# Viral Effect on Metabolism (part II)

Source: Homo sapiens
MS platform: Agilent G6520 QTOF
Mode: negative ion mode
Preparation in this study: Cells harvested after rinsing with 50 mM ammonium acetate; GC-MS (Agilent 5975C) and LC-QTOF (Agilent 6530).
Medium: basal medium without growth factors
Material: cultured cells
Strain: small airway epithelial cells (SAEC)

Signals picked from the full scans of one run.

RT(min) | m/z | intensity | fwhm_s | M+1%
18.15 | 271.025 | 1.2e3 | 10 | -
18.18 | 253.070 | 1.3e3 | 60 | -
18.18 | 304.171 | 1.0e3 | 9 | -
18.21 | 409.280 | 1.3e3 | 56 | -
18.21 | 419.272 | 1.1e3 | 20 | -
18.23 | 247.053 | 2.9e3 | 35 | 21
18.23 | 196.994 | 1.5e3 | 84 | -
18.23 | 375.180 | 1.3e3 | 17 | -
18.23 | 186.990 | 1.1e3 | 13 | -
18.25 | 463.285 | 1.7e3 | 49 | -
18.25 | 198.954 | 1.0e3 | 38 | -
18.26 | 325.020 | 1.1e3 | 50 | -
18.30 | 489.275 | 2.0e3 | 47 | -
18.31 | 423.276 | 1.5e3 | 41 | -
18.31 | 263.036 | 1.4e3 | 14 | -
18.33 | 487.279 | 1.6e3 | 73 | -
18.35 | 176.932 | 1.0e3 | 15 | -
18.36 | 364.237 | 1.7e3 | 188 | -
18.36 | 448.269 | 1.5e3 | 45 | -
18.36 | 235.181 | 1.4e3 | 134 | -
18.40 | 418.248 | 1.1e3 | 41 | -
18.41 | 304.170 | 1.2e3 | 93 | -
18.41 | 234.924 | 1.1e3 | 51 | -
18.45 | 176.930 | 1.4e3 | 58 | -
18.46 | 436.282 | 1.1e3 | 41 | -
18.48 | 292.892 | 1.6e3 | 51 | -
18.48 | 609.352 | 1.4e3 | 82 | -
18.48 | 430.247 | 1.1e3 | 87 | -
18.50 | 375.178 | 1.2e3 | 13 | -
18.51 | 583.350 | 1.3e3 | 22 | -
18.51 | 417.269 | 1.2e3 | 17 | -
18.51 | 275.105 | 1.0e3 | 66 | -
18.53 | 202.054 | 1.3e3 | 112 | -
18.53 | 565.322 | 1.0e3 | 27 | -
18.56 | 249.022 | 2.6e3 | 28 | -
18.56 | 328.057 | 1.1e3 | 23 | -
18.56 | 499.270 | 1.0e3 | 7 | -
18.58 | 583.340 | 1.2e3 | 26 | -
18.58 | 271.019 | 1.1e3 | 5 | -
18.60 | 177.040 | 2.5e3 | 9 | -
18.61 | 336.899 | 1.6e3 | 8 | -
18.61 | 424.972 | 1.4e3 | 12 | -
18.63 | 391.251 | 1.5e3 | 40 | -
18.63 | 271.026 | 1.2e3 | 6 | -
18.63 | 199.170 | 1.0e3 | 86 | -
18.63 | 419.273 | 1.0e3 | 13 | -
18.68 | 525.975 | 1.2e3 | 11 | -
18.70 | 346.054 | 2.7e3 | 14 | 22
18.70 | 440.038 | 2.5e3 | 12 | -
18.70 | 485.961 | 2.5e3 | 12 | -
18.70 | 463.019 | 2.1e3 | 13 | -
18.71 | 503.996 | 2.4e3 | 11 | 23
18.71 | 158.926 | 1.2e3 | 13 | -
18.71 | 408.010 | 1.1e3 | 11 | -
18.71 | 465.977 | 1.0e3 | 10 | -
18.75 | 469.984 | 2.2e3 | 12 | -
18.76 | 134.972 | 1.3e3 | 78 | -
18.76 | 464.980 | 1.3e3 | 12 | -
18.80 | 489.269 | 1.8e3 | 15 | -
18.81 | 609.350 | 1.5e3 | 68 | -
18.81 | 253.073 | 1.2e3 | 21 | -
18.81 | 419.264 | 1.0e3 | 6 | -
18.83 | 476.335 | 2.9e3 | 368 | -
18.83 | 215.034 | 1.1e3 | 9 | -
18.83 | 474.286 | 1.0e3 | 14 | -
18.83 | 234.922 | 1.0e3 | 15 | -
18.86 | 432.265 | 1.3e3 | 188 | -
18.88 | 188.937 | 1.5e3 | 15 | -
18.88 | 418.247 | 1.2e3 | 12 | -
18.88 | 514.299 | 1.0e3 | 54 | -
18.90 | 210.915 | 2.4e3 | 160 | -
18.90 | 188.939 | 1.6e3 | 58 | -
18.90 | 198.956 | 1.1e3 | 17 | -
18.90 | 445.289 | 1.0e3 | 35 | -
18.91 | 448.270 | 1.5e3 | 104 | -
18.91 | 271.022 | 1.2e3 | 18 | -
18.91 | 409.276 | 1.2e3 | 9 | -
18.93 | 318.261 | 2.0e3 | 335 | -
18.93 | 220.888 | 1.8e3 | 52 | -
18.93 | 227.201 | 1.4e3 | 73 | -
18.95 | 419.269 | 1.2e3 | 10 | -
18.95 | 533.256 | 1.0e3 | 32 | -
18.98 | 132.997 | 1.1e3 | 51 | -
18.98 | 389.268 | 1.0e3 | 35 | -
19.03 | 375.179 | 1.2e3 | 68 | -
19.03 | 116.995 | 1.0e3 | 7 | -
19.05 | 583.345 | 1.2e3 | 10 | -
19.06 | 419.276 | 1.1e3 | 16 | -
19.08 | 489.277 | 1.6e3 | 26 | -
19.08 | 624.410 | 1.1e3 | 20 | -
19.10 | 249.021 | 2.9e3 | 7 | -
19.10 | 255.024 | 1.1e3 | 100 | -
19.11 | 475.297 | 1.1e3 | 10 | -
19.11 | 608.384 | 1.1e3 | 27 | -
19.13 | 365.233 | 1.7e3 | 14 | -
19.15 | 276.221 | 2.0e3 | 56 | -
19.16 | 450.315 | 2.1e3 | 79 | -
19.18 | 477.331 | 1.2e3 | 32 | -
19.20 | 409.279 | 1.4e3 | 69 | -
19.21 | 435.286 | 2.7e3 | 104 | -
